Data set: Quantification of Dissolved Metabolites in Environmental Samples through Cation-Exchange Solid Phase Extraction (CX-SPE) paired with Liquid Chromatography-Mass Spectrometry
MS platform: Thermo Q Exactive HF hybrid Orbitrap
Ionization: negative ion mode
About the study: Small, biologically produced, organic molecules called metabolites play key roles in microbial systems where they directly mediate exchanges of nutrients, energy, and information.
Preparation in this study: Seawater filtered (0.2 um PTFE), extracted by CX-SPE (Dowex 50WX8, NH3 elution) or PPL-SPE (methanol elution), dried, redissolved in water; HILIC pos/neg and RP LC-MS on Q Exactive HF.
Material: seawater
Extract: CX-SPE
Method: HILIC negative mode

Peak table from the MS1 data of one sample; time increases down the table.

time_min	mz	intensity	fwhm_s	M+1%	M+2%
6.27	146.072	1.6e5	21	-	-
6.27	110.024	9.8e4	40	-	-
6.27	212.133	7.4e4	39	-	-
6.27	94.996	4.8e4	74	-	-
6.27	196.025	4.1e4	39	-	-
6.29	147.067	2.3e5	18	-	-
6.29	65.997	2.2e5	5	-	-
6.29	79.956	2.1e5	20	-	-
6.29	87.008	2.0e5	20	-	-
6.29	115.075	1.6e5	78	-	-
6.29	116.024	1.4e5	16	-	-
6.29	69.008	1.4e5	6	-	-
6.29	76.987	9.2e4	6	-	-
6.29	108.039	6.2e4	24	-	-
6.29	157.086	6.0e4	28	-	-
6.29	228.070	5.4e4	29	-	-
6.29	138.030	5.2e4	6	-	-
6.29	79.029	5.1e4	10	-	-
6.29	155.035	4.4e4	10	-	-
6.29	92.032	4.3e4	10	-	-
6.29	93.020	4.3e4	10	-	-
6.29	97.999	3.9e4	6	-	-
6.29	129.030	3.8e4	25	-	-
6.30	143.107	1.8e5	111	-	-
6.30	167.053	1.3e5	9	-	-
6.30	378.146	7.7e4	12	-	-
6.30	143.070	7.4e4	17	-	-
6.30	230.105	4.5e4	9	-	-
6.30	226.010	4.2e4	33	-	-
6.32	227.202	1.9e5	75	-	-
6.32	313.932	1.3e5	22	-	-
6.32	215.129	7.6e4	23	-	-
6.32	119.034	6.3e4	17	-	-
6.32	120.045	5.6e4	19	-	-
6.32	152.071	4.8e4	26	-	-
6.32	123.019	4.2e4	36	-	-
6.33	61.036	7.0e4	17	-	-
6.33	107.060	6.9e4	25	-	-
6.33	188.939	6.9e4	33	-	-
6.35	297.154	7.7e4	25	-	-
6.35	226.018	6.5e4	14	-	-
6.35	61.027	6.4e4	35	-	-
6.37	212.017	7.0e4	28	-	-
6.38	164.035	2.1e5	10	-	-
6.38	235.122	1.1e5	38	-	-
6.38	119.024	7.3e4	10	-	-
6.40	148.051	2.7e5	22	-	-
6.40	110.035	2.5e5	14	-	-
6.40	124.051	2.2e5	32	-	-
6.40	150.067	2.1e5	18	-	-
6.40	122.035	1.7e5	15	-	-
6.40	96.056	1.6e5	17	-	-
6.40	177.078	1.4e5	27	-	-
6.40	134.071	1.0e5	7	-	-
6.40	108.019	9.2e4	5	-	-
6.40	104.024	5.8e4	8	-	-
6.40	84.027	4.9e4	5	-	-
6.41	123.055	2.7e5	38	-	-
6.41	191.009	1.6e5	21	-	-
6.41	125.035	9.6e4	34	-	-
6.41	227.135	6.6e4	17	-	-
6.41	94.040	5.6e4	7	-	-
6.41	194.940	5.6e4	35	-	-
6.41	84.019	5.2e4	8	-	-
6.41	110.939	4.5e4	59	-	-
6.41	328.156	4.3e4	38	-	-
6.43	167.053	1.3e5	52	-	-
6.43	191.094	5.2e4	20	-	-
6.43	176.082	3.8e4	24	-	-
6.43	128.009	3.5e4	11	-	-
6.44	214.081	2.3e5	22	-	-
6.44	381.204	1.2e5	38	-	-
6.44	61.017	1.0e5	10	-	-
6.44	221.154	4.8e4	28	-	-
6.44	119.946	4.7e4	26	-	-
6.44	260.130	4.4e4	29	-	-
6.44	257.240	3.8e4	17	-	-
6.46	212.878	6.6e4	38	-	-
6.46	265.148	6.3e4	30	-	-
6.46	155.001	3.7e4	8	-	-
6.48	159.067	2.2e5	18	-	-
6.48	122.035	1.9e5	15	-	-
6.48	185.082	1.1e5	10	-	-
6.48	200.094	9.2e4	5	-	-
6.48	160.051	8.7e4	8	-	-
6.48	107.037	6.6e4	16	-	-
6.48	110.071	6.5e4	35	-	-
6.48	224.093	6.4e4	17	-	-
6.48	115.029	6.4e4	20	-	-
6.48	200.057	5.2e4	24	-	-
6.48	158.035	4.1e4	6	-	-
6.48	117.045	3.7e4	18	-	-
6.49	172.991	2.4e5	11	-	-
6.49	238.109	1.8e5	166	-	-
6.49	242.176	1.1e5	77	-	-
6.49	312.012	6.0e4	27	-	-
6.49	237.089	4.3e4	10	-	-
6.51	355.099	1.2e5	38	-	-
6.51	229.063	6.8e4	72	-	-
6.51	164.046	5.0e4	32	-	-
6.51	265.157	4.3e4	25	-	-
6.52	143.034	1.1e5	36	-	-
6.52	185.154	4.2e4	30	-	-
6.52	170.082	4.2e4	30	-	-
6.54	111.055	1.7e5	22	-	-
6.54	138.066	1.6e5	14	-	-
6.54	223.018	1.4e5	11	-	-
6.54	69.008	1.1e5	8	-	-
6.54	114.019	9.6e4	36	-	-
6.54	212.131	7.3e4	37	-	-
6.54	61.998	6.2e4	25	-	-
6.54	227.133	6.0e4	14	-	-
6.54	79.029	5.7e4	13	-	-
6.54	164.082	5.5e4	22	-	-
6.54	178.054	5.1e4	10	-	-
6.54	76.003	4.6e4	10	-	-
6.54	138.030	4.3e4	15	-	-
6.54	100.960	4.0e4	35	-	-
6.54	179.057	4.0e4	33	-	-
6.54	84.044	4.0e4	26	-	-
6.55	82.029	3.0e5	30	-	-
6.55	136.051	2.8e5	16	-	-
6.55	66.009	1.9e5	15	-	-
6.55	95.024	1.7e5	19	-	-
6.55	175.062	1.4e5	4	-	-
6.55	93.008	1.3e5	5	-	-
6.55	108.056	1.2e5	22	-	-
6.55	108.019	9.9e4	4	-	-
6.55	116.024	9.8e4	11	-	-
6.55	100.039	9.7e4	141	-	-
6.55	111.019	9.4e4	8	-	-
6.55	189.078	9.3e4	5	-	-
6.55	123.067	9.2e4	29	-	-
6.55	119.060	8.2e4	6	-	-
6.55	160.062	7.2e4	35	-	-
6.55	201.077	7.0e4	22	-	-
6.55	112.039	6.6e4	22	-	-
6.55	203.093	5.4e4	34	-	-
6.55	158.072	5.0e4	31	-	-
6.55	150.030	4.5e4	18	-	-
6.55	191.057	4.3e4	30	-	-
6.55	193.073	4.3e4	18	-	-
6.55	94.040	3.5e4	15	-	-
6.57	254.013	1.2e5	15	-	-
6.57	152.046	6.5e4	7	-	-
6.57	156.066	6.4e4	63	-	-
6.57	134.972	5.4e4	46	-	-
6.57	130.050	4.9e4	14	-	-
6.57	199.073	4.2e4	12	-	-
6.57	146.054	4.0e4	9	-	-
6.59	129.091	8.1e4	52	-	-
6.59	155.946	4.6e4	26	-	-
6.59	82.960	4.0e4	32	-	-
6.59	162.982	3.7e4	8	-	-
6.59	207.050	3.5e4	15	-	-
6.60	87.008	1.9e5	92	-	-
6.60	185.045	5.6e4	88	-	-
6.62	193.050	5.2e4	22	-	-
6.62	162.959	4.9e4	33	-	-
6.63	111.055	1.4e5	10	-	-
6.63	227.136	5.6e4	8	-	-
6.63	125.899	4.4e4	16	-	-
6.63	183.983	4.0e4	12	-	-
6.65	238.128	5.7e4	41	-	-
6.65	436.166	3.6e4	11	-	-
6.66	141.001	1.4e5	56	-	-
6.66	157.025	6.0e4	12	-	-
6.66	100.003	4.0e4	62	-	-
6.68	188.057	5.3e4	7	-	-
6.68	110.043	5.2e4	33	-	-
6.68	133.059	4.7e4	8	-	-
6.68	138.030	4.3e4	8	-	-
6.70	269.249	4.0e4	20	-	-
6.71	174.954	7.7e4	23	-	-
6.71	161.002	4.5e4	10	-	-
6.71	127.075	3.7e4	18	-	-
6.73	129.055	8.6e4	41	-	-
6.73	258.922	4.5e4	6	-	-
6.73	166.093	3.5e4	35	-	-
6.74	116.928	1.3e5	83	-	-
6.76	288.910	5.1e4	8	-	-
6.76	198.954	4.0e4	19	-	-
6.77	284.981	1.1e5	8	-	-
6.77	379.138	3.9e4	9	-	-
6.77	93.972	3.6e4	35	-	-
6.79	61.998	9.1e4	13	-	-
6.79	167.836	6.4e4	22	-	-
6.79	243.088	4.7e4	24	-	-
6.79	84.027	4.5e4	16	-	-
6.80	239.140	1.1e5	150	-	-
6.80	167.001	3.8e4	7	-	-
6.82	61.116	2.1e5	19	-	-
6.82	189.491	9.2e4	7	-	-
6.82	94.963	4.6e4	20	-	-
6.84	188.994	9.6e4	15	-	-
6.84	200.737	7.7e4	10	-	-
6.84	199.271	7.1e4	10	-	-
6.84	191.009	6.5e4	16	-	-
6.84	78.973	4.0e4	18	-	-
6.85	79.956	2.9e5	23	-	-
